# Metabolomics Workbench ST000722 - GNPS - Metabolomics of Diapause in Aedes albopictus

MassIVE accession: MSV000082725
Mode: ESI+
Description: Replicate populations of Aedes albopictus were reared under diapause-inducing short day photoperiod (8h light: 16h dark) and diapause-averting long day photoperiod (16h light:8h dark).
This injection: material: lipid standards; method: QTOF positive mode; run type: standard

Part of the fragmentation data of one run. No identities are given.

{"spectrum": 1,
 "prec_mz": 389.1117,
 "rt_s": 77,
 "mz": [149.0447,167.0551,207.0320,223.0645,265.0183,281.0505,297.0827,355.0682,371.0975,389.1121],
 "i": [22,10,100,95,12,68,41,12,8,19]}

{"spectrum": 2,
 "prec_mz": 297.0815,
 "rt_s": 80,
 "mz": [121.0286,149.0228,150.0256,205.0841,206.0896,207.0350,248.9873,265.0231,280.1625,281.0498],
 "i": [6,100,93,12,22,5,8,11,46,63]}

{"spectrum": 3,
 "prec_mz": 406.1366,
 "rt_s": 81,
 "mz": [149.0446,167.0549,207.0322,223.0626,281.0499,297.0826,355.0677,371.1035,389.1109,406.1405],
 "i": [28,9,73,100,74,50,11,11,56,7]}

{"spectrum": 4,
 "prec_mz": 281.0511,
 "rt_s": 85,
 "mz": [122.0306,149.0225,150.0256,151.0279,205.0881,206.0910,207.0895,248.9874,265.0180,281.0510],
 "i": [4,54,77,100,4,7,18,17,16,73]}

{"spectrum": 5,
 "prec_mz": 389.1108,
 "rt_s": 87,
 "mz": [149.0436,207.0315,223.0628,265.0205,266.9986,281.0504,297.0817,355.0713,371.1014,389.1099],
 "i": [28,97,100,10,9,87,44,10,10,23]}

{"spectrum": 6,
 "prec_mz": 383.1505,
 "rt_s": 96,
 "mz": [81.0710,157.1009,207.0312,223.0623,301.1399,322.9939,323.2170,339.0010,365.3224,383.1549],
 "i": [4,2,11,4,100,4,4,5,3,28]}

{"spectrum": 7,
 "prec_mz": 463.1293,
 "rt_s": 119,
 "mz": [149.0458,207.0311,223.0629,266.9991,281.0506,297.0827,355.0689,371.0994,445.1151,463.1288],
 "i": [8,42,59,16,100,38,32,30,9,18]}

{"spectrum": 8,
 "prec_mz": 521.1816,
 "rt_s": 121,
 "mz": [59.0627,104.1101,184.0756,207.0292,473.2620,492.3557,504.3142,510.3284,510.3521,521.1804],
 "i": [32,1,1,1,3,1,1,1,9,100]}

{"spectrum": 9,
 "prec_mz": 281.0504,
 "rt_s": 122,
 "mz": [123.0321,149.0225,150.0269,151.0276,191.0029,206.0903,207.0916,248.9904,265.0213,281.0506],
 "i": [5,31,36,54,4,4,10,24,25,100]}

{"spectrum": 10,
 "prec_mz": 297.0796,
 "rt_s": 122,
 "mz": [149.0226,150.0273,205.0990,206.0878,248.9879,265.0183,280.1483,280.1685,281.0512,297.0824],
 "i": [62,68,7,15,25,27,7,23,100,10]}

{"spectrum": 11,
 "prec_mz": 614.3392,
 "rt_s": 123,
 "mz": [104.1091,203.0079,301.1453,335.1281,336.1228,451.2148,473.2641,532.3370,554.3245,614.3368],
 "i": [5,3,3,7,8,20,33,100,8,96]}

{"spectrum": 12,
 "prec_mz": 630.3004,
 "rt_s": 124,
 "mz": [203.0072,262.0856,473.2637,510.3556,518.9944,527.2111,532.3342,532.3669,595.1179,630.3026],
 "i": [7,12,16,4,4,19,56,5,6,100]}

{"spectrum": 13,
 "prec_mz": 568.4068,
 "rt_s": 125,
 "mz": [104.1073,184.0724,492.3419,510.3531,568.4056],
 "i": [2,11,6,100,14]}

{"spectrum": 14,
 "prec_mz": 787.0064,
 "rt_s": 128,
 "mz": [473.2627,532.3369,533.3454,787.0062],
 "i": [21,100,8,24]}

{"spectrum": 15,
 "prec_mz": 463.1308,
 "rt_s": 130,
 "mz": [149.0447,207.0317,223.0629,266.9996,281.0508,297.0828,355.0684,371.1013,445.1197,463.1321],
 "i": [9,38,59,13,100,41,28,31,11,20]}

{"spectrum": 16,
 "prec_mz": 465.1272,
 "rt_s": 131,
 "mz": [207.0347,223.0618,225.0623,281.0503,283.0487,297.0843,299.0800,357.0664,373.0998,465.1255],
 "i": [25,38,48,43,100,25,50,45,42,35]}

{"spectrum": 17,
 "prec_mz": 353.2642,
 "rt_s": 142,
 "mz": [59.0676,60.0643,74.0951,74.1003,162.9249,164.9262,181.0868,353.2656],
 "i": [1,1,2,1,1,1,2,100]}

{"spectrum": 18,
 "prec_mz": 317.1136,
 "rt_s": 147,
 "mz": [59.0612,88.1171,196.9192,219.2120,256.9619,258.2542,259.2827,268.2349,282.2661,317.1163],
 "i": [3,4,5,2,34,5,5,2,4,100]}

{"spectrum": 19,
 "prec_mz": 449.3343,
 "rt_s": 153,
 "mz": [59.0629,88.1111,301.1376,345.1458,355.0023,414.2868,449.3351],
 "i": [45,8,4,3,4,5,100]}

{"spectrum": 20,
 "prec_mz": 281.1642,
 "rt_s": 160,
 "mz": [121.0269,122.0321,123.0335,149.0227,150.0265,151.0282,205.0850,206.0876,207.0919,281.1643],
 "i": [3,3,3,62,78,100,4,9,21,32]}

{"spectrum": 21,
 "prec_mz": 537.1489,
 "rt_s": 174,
 "mz": [207.0302,223.0627,266.9986,281.0517,297.0829,341.0182,355.0696,371.1005,503.0947,519.1410],
 "i": [7,18,26,19,4,3,78,100,3,6]}

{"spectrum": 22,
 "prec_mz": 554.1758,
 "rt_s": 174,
 "mz": [207.0318,223.0631,266.9989,281.0510,297.0823,355.0694,371.1005,519.1364,537.1466,554.1747],
 "i": [13,35,24,28,8,84,100,8,13,28]}

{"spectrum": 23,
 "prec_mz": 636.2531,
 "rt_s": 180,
 "mz": [100.1123,384.9511,384.9677,446.9640,462.9981,525.0135,541.0445,576.1006,601.0722,636.2506],
 "i": [24,7,3,6,20,36,21,9,4,100]}

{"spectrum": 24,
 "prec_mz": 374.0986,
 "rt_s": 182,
 "mz": [268.0009,268.9966,269.9991,284.0484,356.0682,357.0735,357.2607,357.2962,358.0673,374.1009],
 "i": [9,18,30,6,6,6,5,5,100,60]}

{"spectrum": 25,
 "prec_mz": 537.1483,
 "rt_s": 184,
 "mz": [207.0336,223.0618,266.9989,281.0527,297.0852,326.9546,341.0202,355.0714,371.1035,519.1306],
 "i": [5,16,22,20,4,3,9,65,100,6]}

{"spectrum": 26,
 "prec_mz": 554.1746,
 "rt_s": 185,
 "mz": [207.0320,223.0629,266.9984,281.0508,297.0816,355.0697,371.1008,519.1382,537.1439,554.1747],
 "i": [11,30,20,24,7,76,100,7,13,28]}

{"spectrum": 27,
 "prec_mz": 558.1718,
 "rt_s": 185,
 "mz": [223.0616,225.0597,283.0490,357.0693,358.0681,359.0627,373.0992,374.0985,375.0974,558.1740],
 "i": [18,28,23,55,23,45,100,44,94,69]}

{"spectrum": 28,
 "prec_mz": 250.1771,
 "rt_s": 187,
 "mz": [95.0855,123.0768,157.0872,167.0333,215.1294,232.1793,233.1391,233.1765,233.2037,250.1806],
 "i": [7,6,5,7,22,4,4,8,9,100]}

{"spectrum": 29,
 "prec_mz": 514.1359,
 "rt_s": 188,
 "mz": [135.0622,197.0771,324.9887,329.0132,341.0172,403.0317,419.0644,479.0994,497.1133,514.1362],
 "i": [33,14,7,7,23,100,35,43,23,35]}

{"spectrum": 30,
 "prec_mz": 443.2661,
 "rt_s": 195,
 "mz": [309.2108,365.2240,383.2516,408.2502,425.2596,443.2609],
 "i": [67,3,11,1,2,100]}

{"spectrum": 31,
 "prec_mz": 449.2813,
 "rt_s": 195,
 "mz": [59.0627,59.0882,104.9919,315.2377,367.2846,372.0842,372.1019,389.2646,431.0924,449.2789],
 "i": [72,5,12,7,100,4,11,26,9,44]}

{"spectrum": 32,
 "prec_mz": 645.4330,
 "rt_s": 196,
 "mz": [301.1406,367.2830,525.2552,645.4296],
 "i": [100,16,4,23]}

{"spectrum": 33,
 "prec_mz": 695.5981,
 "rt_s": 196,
 "mz": [351.3081,580.5360,695.5941],
 "i": [100,26,25]}

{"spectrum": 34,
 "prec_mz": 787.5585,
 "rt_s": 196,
 "mz": [309.2090,383.2423,401.2573,443.2672,635.4789,635.4972,653.4897,695.5050,727.5302,787.5543],
 "i": [17,7,5,74,3,6,3,4,26,100]}

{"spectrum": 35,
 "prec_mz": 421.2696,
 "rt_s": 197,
 "mz": [59.0619,112.9990,143.1188,169.0256,256.9950,309.2111,313.9985,326.0410,361.1479,421.2680],
 "i": [5,14,6,50,4,7,5,8,7,100]}

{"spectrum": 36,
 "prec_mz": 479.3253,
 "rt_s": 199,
 "mz": [59.0623,88.0748,88.1128,89.1162,309.2090,419.2245,441.2131,443.2685,462.9914,479.3247],
 "i": [19,2,45,12,7,5,2,4,3,100]}

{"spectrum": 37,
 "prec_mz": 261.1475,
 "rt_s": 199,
 "mz": [98.9759,99.9791,140.0008,159.0325,160.0004,160.0349,201.0788,226.1830],
 "i": [100,30,50,23,85,31,9,18]}

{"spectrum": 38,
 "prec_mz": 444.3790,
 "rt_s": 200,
 "mz": [59.0625,166.0891,309.2141,309.2282,310.1966,310.2153,427.3235,444.3777],
 "i": [39,1,2,1,2,3,2,100]}

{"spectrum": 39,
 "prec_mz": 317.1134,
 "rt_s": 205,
 "mz": [59.0638,88.1096,102.0905,256.9621,257.2544,282.2413,300.1805,300.2147,300.2783,317.1115],
 "i": [15,4,6,40,5,10,5,5,10,100]}

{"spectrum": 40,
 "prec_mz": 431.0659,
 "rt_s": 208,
 "mz": [73.0480,281.0564,310.8807,326.9664,341.0109,343.0198,371.0644,412.8063,413.3542,415.0364],
 "i": [7,4,10,56,5,9,4,3,3,100]}

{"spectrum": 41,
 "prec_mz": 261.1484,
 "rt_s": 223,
 "mz": [98.9756,99.9826,123.0811,139.9940,141.0402,158.9955,159.0112,160.0349,201.0286,219.0851],
 "i": [100,21,20,11,11,30,43,58,44,14]}

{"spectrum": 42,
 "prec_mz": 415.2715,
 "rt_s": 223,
 "mz": [73.0492,190.0261,295.1994,302.1396,303.1447,326.9660,355.0769,379.3088,397.0280,415.2720],
 "i": [1,1,2,2,2,10,2,2,1,100]}

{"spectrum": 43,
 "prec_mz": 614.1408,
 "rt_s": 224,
 "mz": [281.0427,341.0195,355.0687,400.9860,474.9925,489.0540,563.0667,579.1060,597.1098,614.1423],
 "i": [32,50,100,30,31,37,38,98,36,43]}

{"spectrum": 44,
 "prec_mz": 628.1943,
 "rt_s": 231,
 "mz": [223.0631,266.9990,281.0511,341.0179,355.0693,371.1003,429.0876,445.1188,593.1559,628.1915],
 "i": [35,23,24,23,100,99,21,37,11,46]}

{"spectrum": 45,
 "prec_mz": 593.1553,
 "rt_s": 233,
 "mz": [73.0469,147.0644,221.0869,267.0009,281.0551,326.9760,355.0680,371.1059,400.9793,415.0250],
 "i": [4,3,7,15,13,2,100,8,9,4]}

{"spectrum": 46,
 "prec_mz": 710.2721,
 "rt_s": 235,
 "mz": [100.1124,135.0627,197.0769,537.0181,599.0297,615.0640,650.1008,650.1221,675.1038,710.2677],
 "i": [18,10,5,44,19,14,4,4,11,100]}

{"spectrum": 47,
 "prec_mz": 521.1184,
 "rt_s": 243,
 "mz": [207.0316,223.0630,281.0502,297.0831,299.0603,326.9646,342.0182,430.0889,503.1083,521.1187],
 "i": [39,79,100,15,13,3,6,15,10,52]}

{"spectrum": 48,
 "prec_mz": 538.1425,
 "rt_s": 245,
 "mz": [207.0318,223.0632,281.0502,297.0815,299.0611,415.0353,431.0651,503.1064,521.1166,538.1450],
 "i": [33,73,100,20,15,12,11,10,38,41]}

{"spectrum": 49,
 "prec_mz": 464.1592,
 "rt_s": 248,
 "mz": [74.0973,207.0315,223.0636,266.9982,281.0508,297.0817,355.0686,357.0834,429.0880,464.1595],
 "i": [24,18,18,21,54,8,100,19,7,26]}

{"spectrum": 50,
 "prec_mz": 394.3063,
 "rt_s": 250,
 "mz": [116.1428,149.0223,150.0265,151.0283,152.0312,168.0372,169.0383,281.1653,377.2655,377.3354],
 "i": [11,81,88,100,37,14,17,15,12,25]}

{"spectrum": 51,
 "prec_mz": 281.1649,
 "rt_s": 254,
 "mz": [121.0269,122.0333,123.0356,149.0229,150.0264,151.0278,205.0858,206.0882,207.0897,281.1657],
 "i": [4,3,3,58,83,100,5,8,21,34]}

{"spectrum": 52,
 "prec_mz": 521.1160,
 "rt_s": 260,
 "mz": [207.0316,223.0632,265.0211,281.0502,297.0815,299.0638,415.0379,503.1057,504.1650,521.1170],
 "i": [44,79,4,100,11,11,4,10,3,30]}

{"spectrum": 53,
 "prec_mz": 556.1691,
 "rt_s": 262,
 "mz": [207.0329,223.0640,225.0592,266.9980,281.0519,297.0822,299.0815,355.0696,371.0997,556.1733],
 "i": [23,51,11,16,75,40,14,50,64,100]}

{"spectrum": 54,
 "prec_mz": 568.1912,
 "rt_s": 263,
 "mz": [237.0804,266.9964,281.0494,355.0685,371.1040,415.0238,503.1121,519.1386,533.1340,568.1876],
 "i": [22,12,48,35,69,7,20,56,8,100]}

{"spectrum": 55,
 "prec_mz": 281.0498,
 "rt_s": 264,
 "mz": [122.0298,149.0222,150.0260,151.0288,191.0023,207.0315,207.0915,248.9877,265.0195,281.0518],
 "i": [3,24,40,40,4,4,8,31,27,100]}

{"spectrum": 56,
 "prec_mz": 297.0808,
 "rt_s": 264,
 "mz": [93.0351,121.0241,149.0237,150.0262,205.0863,206.0889,248.9941,265.0289,280.1632,281.0504],
 "i": [4,4,100,100,14,35,3,3,56,12]}

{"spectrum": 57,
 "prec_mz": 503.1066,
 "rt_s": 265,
 "mz": [73.0480,147.0694,265.0247,281.0495,299.0740,326.9785,415.0190,415.0406,486.3542,503.1096],
 "i": [5,8,5,100,4,10,6,20,12,96]}

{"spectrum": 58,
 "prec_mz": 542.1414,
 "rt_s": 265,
 "mz": [209.0290,223.0627,224.0645,225.0604,283.0471,284.0486,285.0470,301.0663,525.1130,542.1389],
 "i": [26,39,28,68,79,28,39,20,77,100]}

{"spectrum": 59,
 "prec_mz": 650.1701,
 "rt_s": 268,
 "mz": [135.0624,197.0742,326.9584,388.9782,429.0881,465.0502,477.0519,539.0692,555.0973,650.1707],
 "i": [34,12,19,23,9,6,67,41,27,100]}

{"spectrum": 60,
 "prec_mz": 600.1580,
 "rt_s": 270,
 "mz": [223.0635,343.0672,400.9839,415.0344,477.0505,489.0533,493.0757,505.0879,565.0713,600.1586],
 "i": [17,9,100,23,14,86,12,56,17,61]}

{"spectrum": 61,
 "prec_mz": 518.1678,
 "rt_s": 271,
 "mz": [159.0647,207.0358,326.9686,341.0179,360.3273,381.2971,429.0877,485.1159,501.1446,518.1727],
 "i": [25,18,18,36,26,36,35,77,100,52]}

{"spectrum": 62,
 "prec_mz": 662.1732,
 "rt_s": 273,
 "mz": [135.0622,400.9836,462.9981,477.0521,489.0551,539.0701,551.0694,555.1002,567.1014,662.1785],
 "i": [6,92,6,19,100,6,22,14,10,55]}

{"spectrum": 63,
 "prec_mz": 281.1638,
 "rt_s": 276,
 "mz": [121.0289,149.0235,150.0260,151.0275,205.0838,206.0849,207.0912,248.9899,265.0214,281.1606],
 "i": [4,53,94,100,7,11,23,21,19,30]}

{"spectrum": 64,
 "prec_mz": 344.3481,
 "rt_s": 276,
 "mz": [98.9846,153.0723,174.9946,228.0966,284.3025,303.1466,327.0075,327.0773,327.1944,344.3507],
 "i": [8,4,4,4,7,5,14,81,7,100]}

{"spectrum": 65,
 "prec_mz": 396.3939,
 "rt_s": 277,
 "mz": [59.0630,118.0857,313.2212,338.3607,396.3948],
 "i": [100,3,3,3,98]}

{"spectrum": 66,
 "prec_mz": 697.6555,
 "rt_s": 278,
 "mz": [59.0619,282.0543,360.3206,413.2733,419.3612,580.5215,582.5316,653.2634,680.4760,697.6606],
 "i": [3,5,100,10,3,8,15,7,18,37]}

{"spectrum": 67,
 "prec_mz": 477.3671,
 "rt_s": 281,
 "mz": [59.0628,86.0747,88.1182,89.0654,135.0615,388.9786,417.3549,436.3016,460.2822,477.3687],
 "i": [31,1,1,1,1,3,2,2,10,100]}

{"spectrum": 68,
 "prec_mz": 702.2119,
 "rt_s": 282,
 "mz": [223.0632,266.9987,281.0509,341.0176,355.0694,371.1009,429.0880,445.1192,667.1756,702.2115],
 "i": [28,21,33,47,97,100,82,73,26,87]}

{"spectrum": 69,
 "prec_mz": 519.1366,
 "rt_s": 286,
 "mz": [73.0499,87.0580,147.0662,265.0317,281.0501,299.0481,326.9707,341.0189,415.0309,503.1162],
 "i": [13,9,12,11,100,9,33,6,14,41]}

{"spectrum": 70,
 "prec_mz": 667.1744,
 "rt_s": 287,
 "mz": [73.0435,221.0822,267.0043,281.0525,295.1024,341.0198,355.0712,429.0872,445.1360,651.1364],
 "i": [4,10,6,12,3,47,22,100,4,14]}

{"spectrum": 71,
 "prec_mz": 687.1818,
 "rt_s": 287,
 "mz": [149.0255,279.1558,341.0114,342.0197,391.2863,392.2834,431.0860,445.1187,447.1087,669.1856],
 "i": [49,39,47,54,44,96,100,57,73,52]}

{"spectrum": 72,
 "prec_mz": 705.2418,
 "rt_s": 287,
 "mz": [356.0704,357.0684,358.0688,372.1022,373.0998,374.1004,431.0876,432.0881,448.1190,670.1761],
 "i": [88,100,84,92,96,83,72,87,95,74]}

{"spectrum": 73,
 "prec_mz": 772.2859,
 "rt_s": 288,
 "mz": [86.0750,88.0750,88.1131,475.0038,712.2980,772.2917],
 "i": [1,5,33,1,1,100]}

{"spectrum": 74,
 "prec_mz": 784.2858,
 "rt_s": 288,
 "mz": [100.1124,460.9544,522.9728,599.0273,611.0359,673.0530,677.0883,689.0875,724.1223,784.2935],
 "i": [12,6,4,5,18,5,5,5,5,100]}

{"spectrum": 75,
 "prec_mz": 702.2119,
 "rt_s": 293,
 "mz": [223.0634,266.9991,281.0510,341.0178,355.0702,371.1013,429.0887,445.1199,667.1736,702.2128],
 "i": [15,12,20,28,62,62,47,46,16,100]}

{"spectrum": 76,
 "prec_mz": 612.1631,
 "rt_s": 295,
 "mz": [207.0317,223.0636,266.9988,281.0508,297.0822,299.0616,355.0699,371.0992,595.1354,612.1601],
 "i": [11,22,13,98,40,11,100,46,22,98]}

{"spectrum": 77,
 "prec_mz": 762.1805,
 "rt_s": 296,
 "mz": [355.0697,371.1018,415.0352,429.0905,489.0559,505.0846,579.1072,727.1389,745.1497,762.1789],
 "i": [33,17,13,11,19,15,13,52,15,100]}

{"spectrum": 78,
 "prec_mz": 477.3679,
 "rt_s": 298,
 "mz": [59.0629,123.0432,135.0663,149.0188,301.1434,326.9593,416.8500,460.2682,460.2880,477.3735],
 "i": [26,3,1,1,1,3,1,2,1,100]}

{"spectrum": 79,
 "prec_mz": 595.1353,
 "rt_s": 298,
 "mz": [223.0632,281.0503,282.0632,297.0836,317.1131,355.0667,371.1080,458.0303,488.1389,535.4024],
 "i": [55,99,23,86,21,100,32,21,17,22]}

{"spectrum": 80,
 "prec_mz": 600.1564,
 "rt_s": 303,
 "mz": [281.0520,400.9828,476.9967,489.0406,489.0559,491.0476,493.0696,505.0895,583.1306,600.1503],
 "i": [27,47,18,15,22,28,15,22,28,100]}

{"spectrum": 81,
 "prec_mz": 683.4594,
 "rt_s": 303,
 "mz": [59.0622,281.0483,413.2823,563.2892,623.2429,623.3135,666.2094,666.4619,681.2583,683.4568],
 "i": [4,6,4,4,6,12,10,6,4,100]}

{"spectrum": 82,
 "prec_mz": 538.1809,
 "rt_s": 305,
 "mz": [207.0300,223.0639,266.9973,281.0504,341.0170,355.0690,357.0795,371.1013,429.0847,538.1782],
 "i": [13,20,18,52,26,100,12,11,49,63]}

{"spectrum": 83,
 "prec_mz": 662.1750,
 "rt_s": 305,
 "mz": [135.0612,400.9824,465.0515,477.0496,489.0536,539.0635,551.0713,555.0983,567.0979,662.1744],
 "i": [13,100,15,38,82,13,14,36,18,69]}

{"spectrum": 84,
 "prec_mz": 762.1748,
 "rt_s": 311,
 "mz": [355.0688,371.1005,400.9848,415.0354,489.0523,505.0825,563.0797,579.1028,727.1416,762.1788],
 "i": [35,19,15,15,26,14,13,14,70,100]}

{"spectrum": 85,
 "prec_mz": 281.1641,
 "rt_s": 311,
 "mz": [121.0289,122.0284,149.0228,150.0263,151.0280,205.0889,206.0891,207.0887,265.0292,281.1620],
 "i": [6,3,58,80,100,6,11,13,4,20]}

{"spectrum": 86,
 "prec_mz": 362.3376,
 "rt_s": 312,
 "mz": [165.1268,253.2512,283.2610,295.2336,302.1442,309.2461,327.2460,327.2690,345.2696,362.3399],
 "i": [3,6,3,8,19,7,17,12,15,100]}

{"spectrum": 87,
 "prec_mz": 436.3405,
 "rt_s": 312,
 "mz": [149.0213,167.0401,217.0538,279.1599,377.1215,377.1371,391.2612,391.2823,419.3120,436.3462],
 "i": [48,12,12,23,10,20,13,29,100,82]}

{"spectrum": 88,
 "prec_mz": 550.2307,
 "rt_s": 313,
 "mz": [147.0792,161.0958,281.0522,297.0840,355.0652,369.1177,443.1521,490.2520,533.1857,550.2339],
 "i": [28,43,45,17,14,18,16,9,19,100]}

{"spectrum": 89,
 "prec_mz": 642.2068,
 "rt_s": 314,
 "mz": [237.0786,266.9992,281.0506,341.0168,355.0684,371.1011,429.0860,445.1185,593.1575,642.2093],
 "i": [17,12,17,13,78,56,11,20,20,100]}

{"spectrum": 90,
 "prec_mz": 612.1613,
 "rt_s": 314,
 "mz": [207.0317,223.0625,266.9980,281.0513,297.0819,299.0602,355.0699,373.0804,595.1348,612.1620],
 "i": [13,24,6,100,61,10,70,7,25,52]}

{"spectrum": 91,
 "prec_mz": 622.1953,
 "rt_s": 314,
 "mz": [147.0648,324.9848,341.0176,429.0930,515.1606,557.2594,605.1865,622.1923],
 "i": [12,5,44,100,5,7,13,33]}

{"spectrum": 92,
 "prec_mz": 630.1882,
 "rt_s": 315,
 "mz": [207.0328,223.0625,266.9966,281.0497,297.0854,341.0172,355.0683,371.1007,429.0882,630.1903],
 "i": [6,19,9,15,7,6,55,69,5,100]}

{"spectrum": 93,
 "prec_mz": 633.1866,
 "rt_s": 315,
 "mz": [223.0625,270.0010,356.0802,357.0628,358.0661,371.0959,372.1047,373.0986,374.0973,633.1837],
 "i": [9,10,15,18,16,8,17,26,28,100]}

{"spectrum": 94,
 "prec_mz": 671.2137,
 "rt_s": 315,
 "mz": [59.0635,74.0981,301.1299,301.1474,393.2738,393.2932,476.0352,482.3892,548.8948,671.2123],
 "i": [11,2,5,4,9,21,2,3,2,100]}

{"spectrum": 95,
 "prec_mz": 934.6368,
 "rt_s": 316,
 "mz": [415.1718,471.2361,527.2984,581.2350,637.2969,693.3637,731.4153,749.4236,805.4835,934.6377],
 "i": [4,5,8,5,8,12,8,19,7,100]}

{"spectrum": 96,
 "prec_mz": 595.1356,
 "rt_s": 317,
 "mz": [207.0315,223.0654,266.9975,281.0504,297.0805,299.0636,355.0710,371.1051,373.0817,595.1347],
 "i": [10,17,9,100,57,12,91,9,6,47]}

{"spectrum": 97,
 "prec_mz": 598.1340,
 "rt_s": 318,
 "mz": [281.0521,282.0555,283.0440,298.0796,356.0666,357.0667,358.0712,400.9867,489.0579,598.1412],
 "i": [61,50,59,35,38,69,31,62,88,100]}

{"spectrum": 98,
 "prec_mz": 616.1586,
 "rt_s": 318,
 "mz": [281.0500,283.0471,284.0490,285.0457,299.0799,357.0671,358.0671,359.0626,599.1326,616.1599],
 "i": [18,51,18,17,31,39,18,29,32,100]}

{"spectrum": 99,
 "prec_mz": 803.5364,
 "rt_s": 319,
 "mz": [413.2655,803.5383],
 "i": [100,36]}

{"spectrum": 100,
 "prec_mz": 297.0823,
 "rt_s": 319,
 "mz": [121.0308,149.0226,150.0264,205.0875,206.0867,248.9820,265.0111,279.1622,280.1625,281.0475],
 "i": [5,100,92,12,26,4,5,4,47,13]}

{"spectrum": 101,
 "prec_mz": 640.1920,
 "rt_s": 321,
 "mz": [88.1186,177.1256,297.0915,301.1432,341.0172,357.0575,384.1539,558.1585,623.3867,640.1870],
 "i": [3,5,3,6,4,3,4,3,11,100]}

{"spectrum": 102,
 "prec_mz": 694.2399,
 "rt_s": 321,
 "mz": [100.1112,135.0611,197.0749,407.2474,579.5312,599.0272,661.0479,677.0754,677.1010,694.2439],
 "i": [5,3,6,4,100,11,13,8,3,29]}

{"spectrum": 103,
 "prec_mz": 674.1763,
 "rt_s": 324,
 "mz": [281.0521,341.0166,400.9833,417.0330,475.0045,489.0543,563.0748,579.1041,639.0908,657.1024],
 "i": [42,40,74,45,68,100,81,71,42,46]}

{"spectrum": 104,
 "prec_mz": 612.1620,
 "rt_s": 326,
 "mz": [207.0318,223.0632,266.9980,281.0505,297.0814,299.0612,355.0691,371.1003,595.1356,612.1610],
 "i": [10,19,7,66,36,6,67,11,18,100]}

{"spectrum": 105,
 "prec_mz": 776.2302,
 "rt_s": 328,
 "mz": [281.0510,297.0825,341.0180,355.0697,371.1010,429.0887,445.1198,503.1070,741.1945,776.2302],
 "i": [42,19,35,77,100,58,63,43,42,91]}

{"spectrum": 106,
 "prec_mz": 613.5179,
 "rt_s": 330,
 "mz": [223.0633,281.0507,282.0514,297.0812,298.0824,327.2892,355.0688,356.0702,596.1342,613.5178],
 "i": [13,31,30,16,15,12,27,39,26,100]}

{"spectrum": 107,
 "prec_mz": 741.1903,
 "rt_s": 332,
 "mz": [147.0701,221.0855,281.0497,326.9501,341.0170,355.0720,415.0316,429.0884,503.1136,741.1974],
 "i": [10,15,89,5,39,19,20,48,86,100]}

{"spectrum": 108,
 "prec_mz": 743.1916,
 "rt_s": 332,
 "mz": [221.0876,281.0493,282.0493,283.0489,342.0155,355.0691,431.0815,503.1051,505.1037,743.1863],
 "i": [9,25,21,14,9,10,17,29,42,100]}

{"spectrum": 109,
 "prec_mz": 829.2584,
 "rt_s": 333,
 "mz": [59.0653,69.0456,71.0620,829.2695],
 "i": [2,5,62,100]}

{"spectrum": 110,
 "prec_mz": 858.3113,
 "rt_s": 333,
 "mz": [100.1116,522.9840,534.9656,673.0312,673.0649,685.0224,685.0526,685.0816,798.1635,858.3101],
 "i": [7,2,5,2,2,2,12,3,5,100]}

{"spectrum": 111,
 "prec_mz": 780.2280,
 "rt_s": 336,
 "mz": [357.0674,371.1015,372.1018,373.0992,374.1000,375.0974,431.0865,447.1172,745.1923,780.2289],
 "i": [12,5,5,14,5,5,6,7,14,100]}

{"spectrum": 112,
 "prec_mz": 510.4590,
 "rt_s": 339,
 "mz": [59.0628,182.1172,184.0694,223.0958,452.4123,469.3248,469.3557,475.4434,493.3990,510.4610],
 "i": [16,1,2,1,4,9,1,1,4,100]}

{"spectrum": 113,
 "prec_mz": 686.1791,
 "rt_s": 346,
 "mz": [223.0632,266.9993,281.0502,297.0816,341.0166,355.0699,371.1012,429.0874,445.1206,686.1816],
 "i": [10,15,22,7,10,92,74,16,8,100]}

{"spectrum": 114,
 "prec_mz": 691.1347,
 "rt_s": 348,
 "mz": [301.1409,357.0683,358.0685,359.0628,360.0620,373.0893,374.0988,413.2648,691.1370],
 "i": [31,3,4,2,2,3,4,96,100]}

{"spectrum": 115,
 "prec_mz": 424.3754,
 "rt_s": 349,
 "mz": [57.0700,83.0837,83.0953,88.1165,90.0213,172.0967,407.3345,424.3729],
 "i": [4,3,6,5,10,27,20,100]}

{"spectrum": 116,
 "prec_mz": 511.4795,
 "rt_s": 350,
 "mz": [59.0652,88.1124,182.1217,233.0882,293.1871,293.2049,325.2236,476.2322,476.4586,494.2343],
 "i": [32,100,10,23,31,10,27,41,12,84]}

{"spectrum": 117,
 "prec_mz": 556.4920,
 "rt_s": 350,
 "mz": [88.0787,88.1134,489.4468,539.4011,539.4241,554.6766,554.7299,556.4889],
 "i": [1,43,3,3,3,8,3,100]}

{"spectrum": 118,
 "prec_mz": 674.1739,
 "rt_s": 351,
 "mz": [357.0545,400.9795,475.0081,477.0601,489.0451,563.0715,579.1063,639.0847,657.1323,674.1713],
 "i": [17,20,19,9,11,15,11,8,11,100]}
